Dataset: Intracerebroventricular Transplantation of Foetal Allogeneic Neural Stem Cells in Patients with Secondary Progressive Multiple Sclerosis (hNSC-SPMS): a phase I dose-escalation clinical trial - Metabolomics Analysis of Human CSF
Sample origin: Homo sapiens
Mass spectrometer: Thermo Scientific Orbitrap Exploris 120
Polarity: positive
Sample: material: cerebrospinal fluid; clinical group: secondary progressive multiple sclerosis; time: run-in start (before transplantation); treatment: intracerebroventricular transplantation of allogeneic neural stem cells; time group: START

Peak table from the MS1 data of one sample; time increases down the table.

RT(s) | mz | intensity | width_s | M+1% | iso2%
67 | 149.0449 | 1.1e5 | 54 | - | -
67 | 194.0424 | 6.1e4 | 6 | - | -
67 | 207.9723 | 5.4e4 | 6 | - | -
67 | 232.9801 | 7.9e5 | 6 | 6 | -
67 | 217.9566 | 2.2e5 | 6 | - | -
68 | 90.0085 | 4.0e5 | 34 | - | -
68 | 204.0267 | 1.1e5 | 6 | - | -
68 | 362.2255 | 7.8e4 | 65 | - | -
68 | 233.9798 | 5.6e4 | 5 | - | -
68 | 176.0318 | 4.3e4 | 7 | - | -
68 | 250.0506 | 4.3e4 | 3 | - | -
68 | 90.5071 | 5.3e5 | 16 | - | -
68 | 91.0060 | 1.4e5 | 39 | - | -
68 | 204.9852 | 1.2e5 | 5 | - | -
68 | 209.9641 | 9.0e4 | 6 | - | -
68 | 119.0295 | 6.9e4 | 6 | - | -
68 | 250.9907 | 6.5e4 | 6 | - | -
68 | 467.8015 | 4.7e4 | 43 | - | -
68 | 122.0966 | 4.6e4 | 6 | - | -
69 | 116.0528 | 2.3e5 | 9 | - | -
69 | 100.0395 | 5.7e4 | 21 | - | -
69 | 466.1274 | 5.3e4 | 50 | - | -
70 | 456.1683 | 5.0e4 | 47 | - | -
70 | 99.5313 | 1.0e5 | 54 | - | -
70 | 341.2687 | 9.3e4 | 62 | - | -
70 | 279.2319 | 6.7e4 | 42 | - | -
71 | 389.1119 | 1.5e5 | 67 | - | -
71 | 537.1498 | 6.9e4 | 65 | - | -
72 | 90.5071 | 4.8e5 | 7 | - | -
72 | 119.0295 | 6.2e4 | 6 | - | -
72 | 155.0028 | 1.0e5 | 6 | - | -
72 | 262.0134 | 6.0e4 | 5 | - | -
72 | 101.5089 | 1.7e5 | 53 | - | -
72 | 114.9672 | 4.8e4 | 43 | - | -
73 | 91.5048 | 1.8e5 | 61 | - | -
73 | 429.0887 | 6.4e4 | 28 | - | -
73 | 101.0103 | 6.4e4 | 18 | - | -
73 | 90.0054 | 7.3e4 | 21 | - | -
73 | 355.2844 | 4.3e4 | 39 | - | -
75 | 98.0162 | 5.2e4 | 12 | - | -
75 | 88.0233 | 4.6e4 | 21 | - | -
75 | 90.0071 | 1.5e5 | 32 | - | -
76 | 97.5146 | 7.6e5 | 22 | - | -
76 | 107.0199 | 1.3e5 | 38 | - | -
76 | 114.9643 | 6.1e4 | 49 | - | -
77 | 119.0294 | 6.4e4 | 2 | - | -
77 | 112.5196 | 5.9e4 | 5 | - | -
78 | 234.9470 | 7.4e4 | 38 | - | -
78 | 158.0029 | 3.7e5 | 43 | - | -
78 | 284.2948 | 4.5e4 | 55 | - | -
79 | 79.0179 | 2.1e5 | 35 | - | -
79 | 142.9619 | 7.2e4 | 52 | - | -
79 | 119.0294 | 6.1e4 | 2 | - | -
79 | 112.5279 | 3.1e5 | 65 | - | -
79 | 281.2475 | 1.3e5 | 74 | - | -
79 | 97.5146 | 7.0e5 | 4 | - | -
79 | 343.2116 | 3.5e5 | 82 | - | -
79 | 269.2475 | 5.0e4 | 64 | - | -
79 | 91.0087 | 4.9e4 | 6 | - | -
79 | 130.9046 | 4.3e4 | 57 | - | -
80 | 595.1558 | 5.9e4 | 65 | - | -
80 | 170.4879 | 4.8e4 | 5 | - | -
80 | 84.0809 | 1.2e5 | 17 | - | -
81 | 304.8916 | 6.7e4 | 26 | - | -
81 | 367.1500 | 1.7e5 | 10 | - | -
81 | 88.0043 | 6.4e4 | 29 | - | -
81 | 485.8121 | 4.2e4 | 43 | - | -
81 | 282.2791 | 6.5e4 | 66 | - | -
81 | 78.9990 | 6.4e4 | 14 | - | -
81 | 294.8628 | 4.5e4 | 31 | - | -
81 | 191.9622 | 4.4e4 | 9 | - | -
82 | 359.3157 | 3.4e5 | 66 | - | -
82 | 154.9669 | 9.0e4 | 46 | - | -
82 | 112.5198 | 5.8e4 | 6 | - | -
82 | 87.0806 | 2.5e5 | 51 | - | -
82 | 262.0922 | 1.2e5 | 11 | - | -
82 | 135.0805 | 6.0e4 | 41 | - | -
83 | 249.9573 | 5.2e4 | 4 | - | -
83 | 176.9719 | 5.4e5 | 42 | - | -
83 | 99.0108 | 1.4e5 | 39 | - | -
83 | 110.5417 | 5.1e4 | 38 | - | -
84 | 130.9665 | 3.6e5 | 40 | - | -
84 | 391.0912 | 1.1e5 | 55 | 25 | -
84 | 344.2149 | 7.6e4 | 75 | - | -
84 | 199.9879 | 2.9e5 | 44 | - | -
84 | 176.0134 | 8.3e4 | 36 | - | -
84 | 276.8967 | 7.0e4 | 27 | - | -
84 | 182.9618 | 5.4e4 | 44 | - | -
84 | 98.0162 | 4.5e4 | 16 | - | -
84 | 148.9770 | 3.9e5 | 35 | - | -
84 | 266.8835 | 7.6e4 | 24 | - | -
84 | 369.3516 | 9.4e4 | 56 | - | -
84 | 292.3758 | 9.3e4 | 10 | - | -
84 | 265.2526 | 7.8e4 | 51 | - | -
84 | 89.0109 | 4.3e4 | 2 | - | -
84 | 107.5176 | 4.3e4 | 12 | - | -
85 | 101.0963 | 1.6e5 | 53 | - | -
85 | 130.0080 | 8.4e4 | 32 | - | -
85 | 101.0118 | 7.7e4 | 33 | - | -
85 | 282.9104 | 5.9e4 | 17 | - | -
85 | 148.0185 | 5.8e4 | 29 | - | -
85 | 114.9717 | 1.9e5 | 38 | - | -
85 | 70.0125 | 1.4e5 | 47 | - | -
85 | 255.3755 | 7.8e4 | 22 | - | -
85 | 160.9643 | 7.1e4 | 12 | - | -
85 | 155.9934 | 4.5e4 | 3 | - | -
85 | 159.9692 | 8.0e5 | 57 | - | -
85 | 131.9744 | 5.0e5 | 54 | - | -
85 | 112.5196 | 7.1e4 | 3 | - | -
85 | 151.0754 | 4.9e4 | 45 | - | -
85 | 86.5057 | 4.3e4 | 33 | - | -
86 | 77.9988 | 5.4e5 | 61 | - | -
86 | 81.5206 | 2.9e5 | 49 | - | -
86 | 142.9591 | 4.5e4 | 54 | - | -
86 | 284.2665 | 6.9e4 | 58 | - | -
86 | 119.0295 | 6.3e4 | 7 | - | -
87 | 143.9590 | 6.8e4 | 53 | - | -
87 | 121.0843 | 6.0e4 | 6 | - | -
87 | 128.9044 | 5.9e4 | 54 | - | -
87 | 112.5197 | 5.4e4 | 4 | - | -
87 | 100.5129 | 4.5e4 | 2 | - | -
87 | 167.0896 | 5.0e5 | 14 | - | -
87 | 90.5071 | 4.7e5 | 41 | - | -
87 | 71.0290 | 5.1e4 | 20 | - | -
87 | 239.2370 | 1.1e5 | 57 | - | -
87 | 99.0125 | 3.1e5 | 52 | - | -
87 | 183.9885 | 1.1e5 | 52 | - | -
87 | 188.0004 | 6.7e4 | 32 | - | -
88 | 139.9633 | 1.3e5 | 53 | - | -
88 | 146.0529 | 6.9e4 | 36 | - | -
88 | 119.0857 | 5.5e5 | 66 | - | -
88 | 153.1274 | 4.4e4 | 51 | - | -
88 | 120.0809 | 6.1e5 | 14 | - | -
88 | 108.5177 | 1.4e5 | 31 | - | -
89 | 167.9634 | 1.4e5 | 45 | - | -
89 | 125.9864 | 8.4e4 | 40 | - | -
89 | 287.8889 | 6.0e4 | 23 | - | -
89 | 109.1014 | 4.3e4 | 57 | - | -
89 | 112.9670 | 5.5e4 | 28 | - | -
89 | 117.5302 | 4.6e4 | 4 | - | -
89 | 283.2632 | 2.8e5 | 66 | - | -
89 | 237.2213 | 1.0e5 | 66 | - | -
90 | 151.9497 | 2.3e5 | 45 | 17 | 64
90 | 171.1015 | 4.7e4 | 4 | - | -
90 | 283.1904 | 5.6e4 | 65 | - | -
90 | 101.0599 | 7.4e4 | 18 | - | -
90 | 201.9909 | 5.4e4 | 36 | - | -
90 | 127.0755 | 4.5e4 | 31 | - | -
91 | 100.0759 | 4.6e5 | 31 | - | -
91 | 200.9723 | 2.3e5 | 54 | - | -
91 | 149.9528 | 3.7e5 | 52 | - | -
91 | 253.2162 | 1.6e5 | 84 | - | -
91 | 327.2531 | 6.5e4 | 65 | - | -
91 | 177.9671 | 5.3e4 | 31 | - | -
91 | 181.9882 | 4.4e4 | 45 | - | -
92 | 100.0141 | 1.8e5 | 52 | - | -
92 | 184.4854 | 5.9e4 | 19 | - | -
92 | 109.5155 | 5.4e4 | 58 | - | -
92 | 133.9747 | 4.7e4 | 53 | - | -
93 | 167.9986 | 6.5e4 | 42 | - | -
93 | 112.5197 | 4.7e4 | 7 | - | -
93 | 96.9610 | 4.9e4 | 40 | - | -
93 | 171.9930 | 4.5e5 | 43 | - | -
93 | 157.9738 | 5.6e4 | 39 | - | -
93 | 236.9387 | 4.4e4 | 31 | - | -
93 | 119.5280 | 1.1e5 | 46 | - | -
93 | 159.9648 | 1.1e5 | 33 | - | -
93 | 129.0547 | 7.7e4 | 54 | - | -
93 | 171.9591 | 6.8e4 | 43 | - | -
94 | 143.0396 | 9.1e4 | 36 | - | -
94 | 101.0118 | 7.7e4 | 8 | - | -
94 | 173.0808 | 6.2e4 | 19 | - | -
94 | 140.9618 | 6.1e4 | 35 | - | -
94 | 120.5257 | 4.5e4 | 18 | - | -
94 | 86.0064 | 5.3e4 | 48 | - | -
95 | 159.9620 | 7.2e4 | 35 | - | -
95 | 99.0443 | 9.6e4 | 57 | - | -
96 | 90.0085 | 3.6e5 | 2 | - | -
96 | 156.9660 | 1.8e5 | 33 | - | -
96 | 184.9609 | 5.9e4 | 36 | - | -
96 | 556.1728 | 5.3e4 | 53 | - | -
97 | 255.2319 | 2.6e5 | 75 | - | -
97 | 161.9696 | 7.2e4 | 56 | - | -
97 | 217.0343 | 5.5e4 | 9 | - | -
97 | 303.8838 | 1.3e5 | 30 | - | -
97 | 112.5196 | 4.9e4 | 2 | - | -
97 | 90.0085 | 3.9e5 | 13 | - | -
97 | 275.8889 | 8.5e4 | 30 | - | -
97 | 259.4019 | 4.3e4 | 5 | - | -
97 | 441.1886 | 6.8e4 | 15 | - | -
98 | 131.9037 | 5.9e4 | 54 | - | -
99 | 75.0998 | 5.0e4 | 15 | - | -
99 | 119.0295 | 5.3e4 | 5 | - | -
99 | 112.5192 | 5.3e4 | 11 | - | -
100 | 120.0890 | 5.9e4 | 37 | - | -
101 | 101.1075 | 4.9e4 | 56 | - | -
102 | 103.0392 | 2.1e5 | 54 | - | -
102 | 149.9559 | 1.5e5 | 32 | - | -
102 | 101.0118 | 6.1e4 | 12 | - | -
102 | 215.0162 | 8.0e4 | 5 | - | -
103 | 204.9668 | 1.1e5 | 32 | - | -
103 | 194.1176 | 1.2e5 | 2 | - | -
103 | 169.9603 | 9.0e4 | 44 | - | -
104 | 247.1665 | 1.4e5 | 1 | - | -
104 | 252.0727 | 3.6e5 | 1 | - | -
104 | 173.0784 | 7.1e4 | 1 | - | -
104 | 406.0969 | 6.6e4 | 1 | - | -
104 | 220.1180 | 1.1e5 | 2 | - | -
104 | 87.0918 | 7.0e4 | 29 | - | -
105 | 156.0422 | 6.8e4 | 15 | - | -
105 | 159.0258 | 1.7e5 | 1 | - | -
105 | 280.9968 | 5.0e4 | 1 | - | -
105 | 174.0292 | 4.3e4 | 5 | - | -
106 | 173.1284 | 4.2e5 | 1 | - | -
106 | 166.0863 | 1.0e5 | 3 | - | -
106 | 195.1227 | 7.2e4 | 1 | - | -
106 | 365.1935 | 6.6e4 | 13 | - | -
106 | 119.0295 | 4.6e4 | 4 | - | -
106 | 232.1544 | 5.8e5 | 2 | 12 | -
106 | 217.1046 | 1.6e5 | 1 | - | -
106 | 259.0138 | 8.4e4 | 2 | - | -
106 | 257.1472 | 4.4e4 | 3 | - | -
106 | 298.0969 | 5.8e5 | 1 | - | -
106 | 247.1289 | 3.3e5 | 1 | - | -
106 | 157.0835 | 1.8e5 | 2 | - | -
106 | 136.1121 | 1.3e5 | 2 | - | -
106 | 229.1546 | 8.3e4 | 1 | - | -
106 | 174.1125 | 7.6e4 | 2 | - | -
106 | 173.0808 | 5.5e4 | 5 | - | -
106 | 189.9797 | 4.8e4 | 6 | - | -
106 | 258.2176 | 1.5e5 | 1 | - | -
106 | 145.9793 | 6.7e4 | 3 | - | -
106 | 172.0968 | 5.0e4 | 4 | - | -
106 | 183.1015 | 4.4e4 | 2 | - | -
107 | 152.1070 | 2.8e5 | 1 | - | -
107 | 261.1309 | 2.5e5 | 1 | - | -
107 | 239.1489 | 2.4e5 | 1 | - | -
107 | 146.1176 | 1.3e5 | 2 | - | -
107 | 150.0550 | 5.7e4 | 1 | - | -
107 | 178.0838 | 4.0e5 | 1 | - | -
107 | 261.1445 | 3.9e5 | 1 | - | -
107 | 159.0917 | 2.3e5 | 1 | - | -
107 | 112.0759 | 1.9e5 | 1 | - | -
107 | 100.1123 | 4.5e4 | 7 | - | -
107 | 227.9828 | 4.4e4 | 16 | - | -
107 | 116.5244 | 4.3e4 | 1 | - | -
107 | 316.2119 | 3.7e5 | 2 | - | -
107 | 195.1128 | 2.9e5 | 1 | - | -
107 | 506.9625 | 1.5e5 | 1 | - | -
107 | 508.9606 | 1.5e5 | 1 | - | -
107 | 203.0539 | 1.1e5 | 1 | - | -
107 | 182.0691 | 1.1e5 | 1 | - | -
107 | 115.0755 | 1.0e5 | 2 | - | -
107 | 83.0605 | 8.5e4 | 4 | - | -
107 | 178.9907 | 6.7e4 | 52 | - | -
107 | 200.9957 | 5.0e4 | 5 | - | -
107 | 147.0309 | 4.6e4 | 8 | - | -
107 | 170.1176 | 4.5e4 | 52 | - | -
107 | 244.1544 | 3.3e5 | 1 | - | -
107 | 305.1572 | 1.4e5 | 1 | - | -
107 | 283.1751 | 1.2e5 | 1 | - | -
107 | 209.1647 | 9.6e4 | 1 | - | -
107 | 139.9880 | 5.9e4 | 29 | - | -
107 | 172.0055 | 4.9e4 | 11 | - | -
107 | 427.2204 | 4.9e4 | 5 | - | -
107 | 145.0353 | 4.8e4 | 46 | - | -
107 | 157.9885 | 4.7e4 | 4 | - | -
107 | 141.0911 | 4.7e4 | 60 | - | -
107 | 98.0603 | 4.5e4 | 11 | - | -
108 | 158.1176 | 3.1e5 | 1 | - | -
108 | 158.0964 | 2.0e5 | 1 | - | -
108 | 344.2279 | 1.7e5 | 1 | - | -
108 | 349.1833 | 1.1e5 | 1 | - | -
108 | 152.9949 | 6.7e4 | 4 | - | -
108 | 183.0991 | 3.6e5 | 1 | - | -
108 | 150.1277 | 1.3e5 | 1 | - | -
108 | 143.1067 | 1.0e5 | 3 | - | -
108 | 112.5197 | 8.9e4 | 8 | - | -
108 | 630.1924 | 7.6e4 | 4 | - | -
108 | 295.2268 | 5.4e4 | 59 | - | -
108 | 199.1805 | 5.4e4 | 65 | - | -
108 | 225.1096 | 9.5e4 | 3 | - | -
108 | 263.1390 | 7.9e4 | 1 | - | -
108 | 172.0403 | 6.1e4 | 1 | - | -
109 | 835.7946 | 8.0e5 | 1 | 20 | -
109 | 955.3351 | 7.9e5 | 1 | 29 | -
109 | 890.3141 | 7.8e5 | 1 | 87 | -
109 | 836.0437 | 7.7e5 | 1 | 25 | -
109 | 834.8574 | 7.5e5 | 1 | - | -
109 | 953.9786 | 7.4e5 | 1 | - | -
109 | 954.9775 | 7.3e5 | 1 | - | -
109 | 835.7316 | 7.3e5 | 1 | 31 | -
109 | 834.9825 | 7.2e5 | 1 | - | -
109 | 786.8654 | 7.1e5 | 1 | - | -
109 | 836.1074 | 7.1e5 | 1 | - | -
109 | 891.7804 | 6.9e5 | 1 | 32 | 16
109 | 954.1223 | 6.8e5 | 1 | - | -
109 | 954.0501 | 6.7e5 | 1 | - | -
109 | 890.3807 | 6.6e5 | 1 | 93 | -
109 | 835.6697 | 6.4e5 | 1 | 77 | -
109 | 891.3793 | 6.4e5 | 1 | 94 | -
109 | 786.8066 | 6.2e5 | 1 | - | -
109 | 891.9134 | 5.9e5 | 1 | - | -
109 | 954.9067 | 5.6e5 | 1 | 135 | -
109 | 954.1930 | 5.6e5 | 1 | - | -
109 | 786.9247 | 5.5e5 | 1 | - | -
109 | 786.7478 | 5.4e5 | 1 | - | -
109 | 953.9067 | 5.3e5 | 1 | - | -
109 | 953.8357 | 4.9e5 | 1 | 77 | -
109 | 955.5499 | 4.6e5 | 1 | 35 | -
109 | 786.6302 | 4.4e5 | 1 | - | -
109 | 891.3133 | 4.3e5 | 1 | 234 | -
109 | 834.7947 | 4.1e5 | 1 | - | -
109 | 785.9243 | 3.8e5 | 1 | - | -
109 | 956.4780 | 3.7e5 | 1 | - | -
109 | 892.7133 | 3.5e5 | 1 | - | -
109 | 836.2321 | 3.5e5 | 1 | 66 | -
109 | 836.2947 | 3.4e5 | 1 | - | -
109 | 834.6058 | 3.2e5 | 3 | 124 | -
109 | 955.4776 | 3.2e5 | 1 | - | -
109 | 785.9845 | 2.9e5 | 1 | - | -
109 | 787.0425 | 2.7e5 | 2 | - | -
109 | 954.4063 | 2.4e5 | 1 | - | -
109 | 786.0420 | 2.4e5 | 1 | - | -
109 | 742.2069 | 2.4e5 | 2 | - | -
109 | 786.5699 | 2.3e5 | 1 | - | -
109 | 955.6198 | 2.1e5 | 1 | 72 | -
109 | 953.7633 | 1.9e5 | 1 | 153 | -
109 | 890.8461 | 1.9e5 | 2 | - | -
109 | 837.1690 | 1.7e5 | 1 | - | -
109 | 892.9805 | 1.4e5 | 2 | - | -
109 | 830.3541 | 1.3e5 | 1 | - | -
109 | 834.0444 | 1.1e5 | 2 | - | -
109 | 892.6471 | 2.3e5 | 1 | - | -
109 | 893.9774 | 1.3e5 | 1 | - | -
109 | 934.7555 | 1.1e5 | 1 | - | -
109 | 164.1434 | 1.4e5 | 1 | - | -
110 | 114.0915 | 7.9e5 | 1 | - | -
110 | 265.1183 | 6.0e5 | 1 | - | -
110 | 132.0445 | 4.7e5 | 1 | - | -
110 | 459.2567 | 2.6e5 | 2 | - | -
110 | 829.9488 | 1.3e5 | 2 | - | -
110 | 634.1514 | 5.7e4 | 4 | - | -
110 | 189.1485 | 1.5e5 | 2 | - | -
110 | 253.1409 | 1.3e5 | 3 | - | -
110 | 239.1754 | 1.2e5 | 2 | - | -
110 | 829.8227 | 1.1e5 | 1 | - | -
110 | 153.1274 | 8.4e4 | 1 | - | -
110 | 957.6195 | 8.4e4 | 2 | - | -
110 | 163.0390 | 6.2e5 | 1 | - | -
110 | 215.1253 | 4.4e5 | 1 | - | -
110 | 211.1304 | 4.0e5 | 2 | - | -
110 | 171.1380 | 2.8e5 | 2 | - | -
110 | 108.0152 | 9.7e4 | 12 | - | -
111 | 98.0138 | 3.7e5 | 58 | - | -
111 | 115.9642 | 2.8e5 | 8 | - | -
111 | 115.0755 | 1.8e5 | 1 | - | -
111 | 283.1880 | 1.3e5 | 2 | - | -
111 | 101.0599 | 9.2e4 | 3 | - | -
111 | 119.0295 | 8.1e4 | 9 | - | -
111 | 237.2213 | 7.9e4 | 10 | - | -
111 | 155.0703 | 6.8e4 | 2 | - | -
111 | 139.0755 | 6.1e5 | 1 | - | -
111 | 385.2198 | 4.6e5 | 1 | - | -
111 | 363.2379 | 4.2e5 | 1 | - | -
111 | 269.1723 | 3.2e5 | 1 | - | -
111 | 169.0847 | 1.5e5 | 2 | - | -
111 | 112.5195 | 1.3e5 | 2 | - | -
111 | 152.0473 | 9.7e4 | 6 | - | -
111 | 154.0863 | 9.3e4 | 2 | - | -
111 | 213.1418 | 6.5e5 | 2 | - | -
111 | 192.9762 | 2.7e5 | 8 | - | -
111 | 117.9597 | 1.2e5 | 14 | - | -
111 | 255.1565 | 1.2e5 | 4 | - | -
111 | 105.5201 | 1.1e5 | 9 | - | -
111 | 185.0808 | 8.3e4 | 10 | - | -
111 | 668.1771 | 7.8e4 | 12 | - | -
111 | 158.0811 | 6.1e4 | 9 | - | -
111 | 175.0899 | 6.0e4 | 16 | - | -
111 | 190.9793 | 5.0e5 | 19 | - | -
111 | 862.8523 | 1.0e5 | 5 | - | -
111 | 102.0916 | 9.4e4 | 2 | - | -
111 | 365.1935 | 8.7e4 | 16 | - | -
111 | 147.0309 | 7.6e4 | 5 | - | -
111 | 157.9885 | 7.5e4 | 7 | - | -
112 | 111.5193 | 3.1e5 | 14 | - | -
112 | 104.5072 | 1.4e5 | 7 | - | -
112 | 126.9721 | 9.7e4 | 11 | - | -
112 | 169.1223 | 9.7e4 | 4 | - | -
112 | 767.3155 | 8.2e4 | 3 | - | -
112 | 287.8888 | 7.9e4 | 7 | - | -
112 | 111.0393 | 6.5e4 | 6 | - | -
112 | 369.3516 | 6.4e4 | 6 | - | -
112 | 90.0085 | 5.2e5 | 11 | - | -
112 | 102.0341 | 4.3e5 | 7 | - | -
112 | 257.1680 | 1.9e5 | 2 | - | -
112 | 112.5197 | 1.3e5 | 2 | - | -
112 | 213.1106 | 9.3e4 | 2 | - | -
112 | 73.0648 | 8.1e4 | 2 | - | -
112 | 117.0548 | 6.5e4 | 5 | - | -
